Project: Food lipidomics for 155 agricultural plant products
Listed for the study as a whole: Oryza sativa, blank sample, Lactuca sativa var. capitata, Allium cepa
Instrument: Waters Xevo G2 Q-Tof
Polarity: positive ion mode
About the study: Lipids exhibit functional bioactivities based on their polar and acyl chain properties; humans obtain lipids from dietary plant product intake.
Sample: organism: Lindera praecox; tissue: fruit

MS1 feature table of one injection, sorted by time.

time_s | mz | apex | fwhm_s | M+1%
404 | 716.526 | 1.1e3 | 2 | -
404 | 674.483 | 4.5e2 | 3 | -
404 | 427.379 | 3.9e2 | 2 | -
404 | 1447.945 | 1.1e3 | 5 | -
404 | 1448.970 | 1.0e3 | 5 | -
404 | 930.623 | 4.3e2 | 2 | -
404 | 887.722 | 4.3e2 | 2 | -
404 | 885.562 | 4.2e2 | 4 | -
404 | 1064.769 | 4.1e2 | 2 | -
404 | 1020.799 | 3.6e2 | 1 | -
404 | 837.681 | 3.6e2 | 4 | -
404 | 913.769 | 3.0e2 | 3 | -
405 | 1447.972 | 1.3e3 | 4 | 120
405 | 1469.943 | 7.7e2 | 6 | -
405 | 429.374 | 3.9e2 | 2 | -
405 | 1022.802 | 7.5e2 | 1 | -
405 | 761.677 | 6.2e2 | 2 | -
405 | 149.028 | 5.7e2 | 3 | -
405 | 762.694 | 4.6e2 | 4 | -
405 | 784.585 | 4.4e2 | 5 | -
405 | 577.520 | 3.1e2 | 3 | -
406 | 1467.992 | 9.0e2 | 3 | -
406 | 929.621 | 6.5e2 | 2 | -
406 | 673.464 | 6.1e2 | 3 | -
406 | 1084.847 | 5.0e2 | 4 | -
406 | 1100.873 | 4.3e2 | 1 | -
406 | 718.548 | 3.9e2 | 3 | -
406 | 597.485 | 3.7e2 | 4 | -
406 | 914.783 | 3.6e2 | 7 | -
406 | 1470.949 | 7.6e2 | 6 | -
406 | 1087.873 | 6.6e2 | 3 | -
406 | 719.464 | 5.7e2 | 3 | -
406 | 718.509 | 4.9e2 | 3 | -
406 | 1469.988 | 4.2e2 | 5 | -
406 | 167.031 | 3.6e2 | 2 | -
407 | 670.636 | 9.9e2 | 2 | -
407 | 757.555 | 5.8e2 | 2 | -
407 | 1085.832 | 5.2e2 | 5 | -
407 | 599.484 | 4.6e2 | 3 | -
407 | 600.511 | 3.5e2 | 2 | -
